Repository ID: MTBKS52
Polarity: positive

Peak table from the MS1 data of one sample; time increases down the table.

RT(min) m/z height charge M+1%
2.83 110.013 1.5e1 - -
2.84 111.018 3.6e1 - -
2.89 141.964 5.2e1 - -
2.92 111.981 9.2e0 - -
2.93 130.969 6.4e1 - -
2.93 328.190 1.8e1 - -
2.94 111.026 4.9e1 - -
2.95 110.016 1.3e1 - -
2.95 184.976 1.2e1 - -
2.96 142.978 7.1e0 - -
2.97 128.958 2.5e1 - -
2.98 102.096 6.9e0 - -
2.98 141.960 6.6e1 - -
2.98 113.965 3.3e1 - -
3.00 171.988 1.5e1 - -
3.00 115.961 7.1e0 - -
3.02 110.025 1.4e1 - -
3.04 172.020 6.1e0 - -
3.04 144.977 3.0e0 - -
3.04 145.944 9.8e0 - -
3.06 133.062 2.9e0 - -
3.09 100.511 9.1e0 - -
3.09 101.050 8.1e0 - -
3.09 112.014 1.4e1 - -
3.11 128.951 2.5e1 - -
3.13 157.081 2.4e1 - -
3.14 113.961 3.3e1 - -
3.14 182.977 2.2e1 - -
3.14 149.951 7.1e0 - -
3.15 139.030 1.7e1 - -
3.15 156.960 1.3e1 - -
3.17 111.020 4.9e1 - -
3.17 154.994 1.2e1 - -
3.18 200.985 6.1e0 - -
3.20 111.981 6.1e0 - -
3.20 158.004 3.4e1 - -
3.21 184.985 1.1e1 - -
3.23 406.120 2.0e1 - -
3.23 100.506 1.1e1 - -
3.23 200.985 6.1e0 - -
3.23 143.046 6.1e0 - -
3.24 149.971 7.1e0 - -
3.25 112.959 1.0e1 - -
3.26 156.964 1.4e1 - -
3.26 130.969 6.8e1 - -
3.26 113.966 3.4e1 - -
3.26 114.964 1.1e1 - -
3.28 236.940 1.3e1 - -
3.28 129.039 9.1e0 - -
3.29 141.962 5.3e1 - -
3.31 110.029 2.4e1 - -
3.31 117.937 1.0e1 - -
3.31 126.956 5.1e0 - -
3.32 208.968 5.4e0 - -
3.33 513.051 1.8e1 - -
3.35 113.965 3.9e1 - -
3.35 209.146 1.5e1 - -
3.37 130.972 6.4e1 - -
3.37 114.969 1.1e1 - -
3.37 111.023 5.2e1 - -
3.38 101.042 1.4e1 - -
3.40 599.165 4.6e1 - -
3.41 498.950 3.0e0 - -
3.42 145.043 7.1e0 - -
3.42 178.989 3.0e0 - -
3.43 102.022 1.2e1 - -
3.45 276.002 3.0e0 - -
3.46 169.976 1.0e1 - -
3.48 112.016 2.0e1 - -
3.48 201.003 9.1e0 - -
3.48 151.949 5.4e0 - -
3.48 241.891 4.1e0 - -
3.49 186.957 4.3e1 - -
3.49 119.047 4.1e0 - -
3.50 110.033 9.1e0 - -
3.51 141.961 4.6e1 - -
3.51 101.039 7.1e0 - -
3.52 130.968 7.3e1 - -
3.52 111.020 4.7e1 - -
3.53 193.924 7.1e0 - -
3.54 157.040 5.1e0 - -
3.55 139.951 4.1e0 - -
3.56 101.056 8.1e0 - -
3.57 149.955 1.2e1 - -
3.57 591.193 8.1e0 - -
3.59 597.132 4.4e1 - -
3.59 130.006 1.6e1 - -
3.59 154.989 1.6e1 - -
3.60 436.164 4.2e1 - -
3.60 169.994 9.1e0 - -
3.61 139.015 1.1e1 - -
3.62 619.105 2.3e1 - -
3.63 437.170 1.0e1 - -
3.63 683.061 9.2e0 - -
3.64 111.023 5.1e1 - -
3.64 113.968 3.4e1 - -
3.64 368.118 2.4e1 - -
3.67 449.106 4.1e1 - -
3.68 143.037 7.1e0 - -
3.70 208.931 4.1e0 - -
3.71 117.939 9.1e0 - -
3.72 169.968 1.1e1 - -
3.72 611.224 7.1e0 - -
3.75 113.959 2.5e1 - -
3.75 169.991 1.1e1 - -
3.75 141.958 4.0e1 - -
3.75 102.086 8.1e0 - -
3.76 126.970 7.6e0 - -
3.78 102.036 6.5e0 - -
3.80 681.073 9.0e1 - -
3.80 1185.265 6.4e1 - -
3.81 338.023 1.4e1 - -
3.81 128.946 1.8e1 - -
3.84 171.981 7.5e0 - -
3.86 110.020 1.5e1 - -
3.87 339.552 2.0e1 - -
3.87 343.134 1.5e1 - -
3.92 627.159 5.9e1 - -
3.92 385.127 3.5e1 - -
3.92 615.108 2.8e1 - -
3.92 301.135 7.6e0 - -
3.94 662.111 2.1e1 - -
3.94 143.949 8.1e0 - -
3.97 757.223 3.4e1 - -
3.97 139.024 1.2e1 - -
3.97 141.965 6.3e1 - -
3.97 128.960 2.6e1 - -
3.97 236.943 6.8e0 - -
3.98 143.038 8.0e0 - -
4.00 176.968 7.3e0 - -
4.01 111.518 6.0e0 - -
4.03 113.961 2.7e1 - -
4.03 101.043 1.0e1 - -
4.06 547.127 5.7e1 - -
4.07 565.506 2.3e1 - -
4.08 1523.192 1.8e1 - -
4.08 1038.278 7.1e0 - -
4.09 582.133 1.1e1 - -
4.10 612.156 4.4e1 - -
4.10 186.955 3.4e1 - -
4.13 100.510 1.1e1 - -
4.13 184.979 1.0e1 - -
4.14 158.003 2.8e1 - -
4.15 618.062 8.8e1 - -
4.16 1183.215 3.9e1 - -
4.18 445.112 6.7e0 - -
4.19 141.962 3.6e1 - -
4.19 111.512 5.1e0 - -
4.20 128.952 2.9e1 - -
4.20 594.167 1.2e1 - -
4.21 129.046 6.1e0 - -
4.22 111.980 8.2e0 - -
4.26 111.022 6.0e1 - -
4.26 186.956 3.3e1 - -
4.30 172.004 1.5e1 - -
4.30 620.198 1.0e1 - -
4.30 100.502 5.1e0 - -
4.30 141.961 4.7e1 - -
4.30 536.230 4.4e1 - -
4.30 596.461 4.2e1 - -
4.30 533.181 2.0e1 - -
4.31 101.042 7.8e0 - -
4.32 110.016 1.7e1 - -
4.34 145.929 1.0e1 - -
4.36 154.992 1.7e1 - -
4.38 113.971 3.4e1 - -
4.38 128.952 2.3e1 - -
4.38 182.974 1.9e1 - -
4.39 179.072 7.8e1 - -
4.39 100.506 7.8e0 - -
4.40 202.098 4.2e1 - -
4.41 483.236 8.5e1 - -
4.41 841.097 3.3e1 - -
4.41 102.013 9.4e0 - -
4.42 1303.258 8.8e1 - -
4.43 1302.239 6.1e1 - -
4.44 219.108 6.2e1 - -
4.44 421.054 2.7e1 - -
4.44 663.111 1.3e1 - -
4.45 171.998 2.3e1 - -
4.46 113.965 3.9e1 - -
4.47 143.033 1.1e1 - -
4.47 131.976 6.1e0 - -
4.49 158.007 3.1e1 - -
4.49 139.984 1.0e1 - -
4.51 111.980 1.2e1 - -
4.51 130.004 1.0e1 - -
4.52 771.192 3.0e1 - -
4.52 597.148 1.0e1 - -
4.53 141.958 4.5e1 - -
4.53 685.141 4.4e1 - -
4.55 128.957 3.5e1 - -
4.56 111.022 6.9e1 - -
4.57 114.969 6.1e0 - -
4.57 716.105 7.1e0 - -
4.58 579.215 9.3e0 - -
4.58 125.993 4.1e0 - -
4.59 787.193 8.0e1 - -
4.59 113.964 3.7e1 - -
4.59 143.035 7.1e0 - -
4.62 756.306 2.6e1 - -
4.63 112.016 3.2e1 - -
4.63 111.026 6.3e1 - -
4.63 110.018 2.7e1 - -
4.64 117.946 9.1e0 - -
4.65 669.163 7.1e1 - -
4.68 165.061 3.6e1 - -
4.69 147.048 8.2e1 - -
4.70 331.153 9.2e1 1 23
4.71 578.223 6.1e0 - -
4.72 113.960 3.8e1 - -
4.73 102.017 1.9e1 - -
4.74 111.517 1.2e1 - -
4.75 113.974 3.0e1 - -
4.76 101.038 6.7e0 - -
4.77 126.969 9.6e0 - -
4.79 111.021 7.6e1 - -
4.79 117.939 1.0e1 - -
4.80 186.964 6.2e1 - -
4.80 145.937 8.1e0 - -
4.83 158.006 2.9e1 - -
4.84 112.018 3.0e1 - -
4.85 145.956 8.1e0 - -
4.86 798.210 2.8e1 - -
4.86 156.973 1.5e1 - -
4.86 900.135 1.3e1 - -
4.87 827.109 3.1e1 - -
4.87 776.340 1.9e1 - -
4.90 112.011 2.2e1 - -
4.90 110.012 1.5e1 - -
4.90 578.179 1.3e1 - -
4.91 385.127 7.1e1 - -
4.91 145.927 8.7e0 - -
4.92 117.932 9.4e0 - -
4.94 111.533 1.1e1 - -
4.95 169.977 1.8e1 - -
4.96 149.950 7.7e0 - -
4.97 187.966 5.1e0 - -
4.98 154.994 2.5e1 - -
4.98 693.133 1.5e1 - -
4.98 581.217 1.2e1 - -
5.00 110.018 2.7e1 - -
5.03 186.959 6.6e1 - -
5.03 209.160 1.1e1 - -
5.06 110.026 2.0e1 - -
5.07 141.963 4.9e1 - -
5.07 113.964 3.6e1 - -
5.08 171.991 1.8e1 - -
5.08 111.528 8.1e0 - -
5.09 169.974 1.2e1 - -
5.10 172.987 1.2e1 - -
5.11 139.995 8.1e0 - -
5.12 478.115 2.6e1 - -
5.12 145.062 7.1e0 - -
5.12 111.521 9.9e0 - -
5.16 112.018 3.4e1 - -
5.17 655.169 1.1e1 - -
5.17 142.969 8.9e0 - -
5.17 128.954 4.4e1 - -
5.19 158.006 3.1e1 - -
5.19 757.232 6.1e0 - -
5.22 102.021 1.9e1 - -
5.23 147.975 6.1e0 - -
5.24 100.511 1.3e1 - -
5.24 631.238 5.1e0 - -
5.25 113.966 3.9e1 - -
5.28 522.239 3.3e1 - -
5.28 201.005 1.3e1 - -
5.29 633.092 5.4e1 - -
5.29 1038.603 1.2e1 - -
5.32 128.959 4.2e1 - -
5.34 351.067 2.1e1 - -
5.35 431.145 4.1e0 - -
5.37 115.965 7.9e0 - -
5.38 113.966 3.9e1 - -
5.39 114.971 1.2e1 - -
5.39 100.503 1.0e1 - -
5.39 236.951 1.9e1 - -
5.39 102.088 5.1e0 - -
5.40 158.010 3.2e1 - -
5.40 479.088 1.0e1 - -
5.41 186.962 7.4e1 - -
5.41 110.019 3.1e1 - -
5.43 139.987 1.1e1 - -
5.45 117.946 7.1e0 - -
5.46 130.008 1.6e1 - -
5.47 141.963 5.4e1 - -
5.48 491.132 2.3e1 - -
5.48 130.015 1.1e1 - -
5.48 102.017 1.1e1 - -
5.49 159.964 2.9e1 - -
5.50 101.039 9.1e0 - -
5.54 711.200 8.9e1 - -
5.54 771.210 2.4e1 - -
5.55 113.968 4.1e1 - -
5.56 141.959 5.8e1 - -
5.56 715.201 4.1e1 - -
5.56 835.255 2.9e1 - -
5.57 149.955 2.0e1 - -
5.60 102.029 1.3e1 - -
5.61 186.956 8.1e1 - -
5.61 159.961 2.4e1 - -
5.61 158.006 3.2e1 - -
5.61 153.949 6.1e0 - -
5.62 128.962 2.7e1 - -
5.64 110.018 3.2e1 - -
5.64 139.019 1.3e1 - -
5.64 743.264 8.6e0 - -
5.65 100.514 1.4e1 - -
5.66 141.963 5.2e1 - -
5.66 113.967 4.0e1 - -
5.68 114.973 1.1e1 - -
5.68 145.947 9.8e0 - -
5.69 101.073 6.0e0 - -
5.70 567.172 4.3e1 - -
5.72 111.987 1.4e1 - -
5.72 139.025 1.0e1 - -
5.72 774.196 7.1e0 - -
5.73 130.004 1.3e1 - -
5.73 169.976 1.2e1 - -
5.73 125.961 5.1e0 - -
5.73 871.328 3.0e0 - -
5.74 112.521 8.6e0 - -
5.75 158.006 3.5e1 - -
5.75 110.519 5.1e0 - -
5.76 186.957 6.5e1 - -
5.76 128.955 3.8e1 - -
5.78 113.967 4.8e1 - -
5.78 149.954 2.2e1 - -
5.78 143.043 7.8e0 - -
5.79 151.944 7.4e0 - -
5.81 171.992 1.9e1 - -
5.81 114.974 1.6e1 - -
5.82 111.978 1.6e1 - -
5.82 236.165 1.0e1 - -
5.82 595.256 9.1e0 - -
5.82 802.232 3.5e0 - -
5.83 113.960 2.4e1 - -
5.83 102.097 6.8e0 - -
5.83 169.975 1.8e1 - -
5.83 112.960 8.7e0 - -
5.85 145.923 9.1e0 - -
5.86 110.019 3.6e1 - -
5.88 112.015 4.5e1 - -
5.89 128.951 3.6e1 - -
5.90 112.019 4.2e1 - -
5.90 111.520 1.4e1 - -
5.91 111.528 4.1e0 - -
5.94 158.001 3.3e1 - -
5.94 111.977 1.0e1 - -
5.94 187.959 6.1e0 - -
5.98 158.008 3.3e1 - -
5.98 100.509 1.5e1 - -
5.99 112.965 1.0e1 - -
6.00 142.982 9.7e0 - -
6.02 110.018 3.6e1 - -
6.03 171.998 3.3e1 - -
6.05 144.982 1.2e1 - -
6.06 434.247 7.3e1 - -
6.09 102.088 8.1e0 - -
6.10 186.962 8.7e1 - -
6.10 114.962 8.1e0 - -
6.11 172.018 1.1e1 - -
6.11 129.035 6.4e0 - -
6.11 141.955 3.9e1 - -
6.11 102.011 9.1e0 - -
6.12 113.002 5.1e0 - -
6.16 141.961 5.6e1 - -
6.16 128.953 4.5e1 - -
6.16 130.012 1.2e1 - -
6.16 100.512 1.1e1 - -
6.18 184.974 2.1e1 - -
6.19 113.020 7.1e0 - -
6.20 112.013 4.2e1 - -
6.20 149.960 2.0e1 - -
6.21 113.966 4.0e1 - -
6.22 112.018 4.1e1 - -
6.22 114.970 1.1e1 - -
6.23 139.018 1.1e1 - -
6.25 100.510 1.6e1 - -
6.27 179.146 4.0e1 - -
6.28 452.243 2.0e1 - -
6.28 154.995 2.0e1 - -
6.30 143.057 9.0e0 - -
6.30 112.514 8.1e0 - -
6.31 159.987 1.4e1 - -
6.32 431.128 1.9e1 - -
6.32 130.014 1.7e1 - -
6.32 691.195 5.1e0 - -
6.32 100.515 1.2e1 - -
6.32 114.969 1.1e1 - -
6.32 172.973 9.1e0 - -
6.33 171.997 2.4e1 - -
6.33 115.963 1.3e1 - -
6.34 186.958 8.9e1 - -
6.36 141.958 4.2e1 - -
6.36 102.016 1.0e1 - -
6.38 141.961 4.8e1 - -
6.39 778.246 8.7e1 - -
6.41 149.959 2.0e1 - -
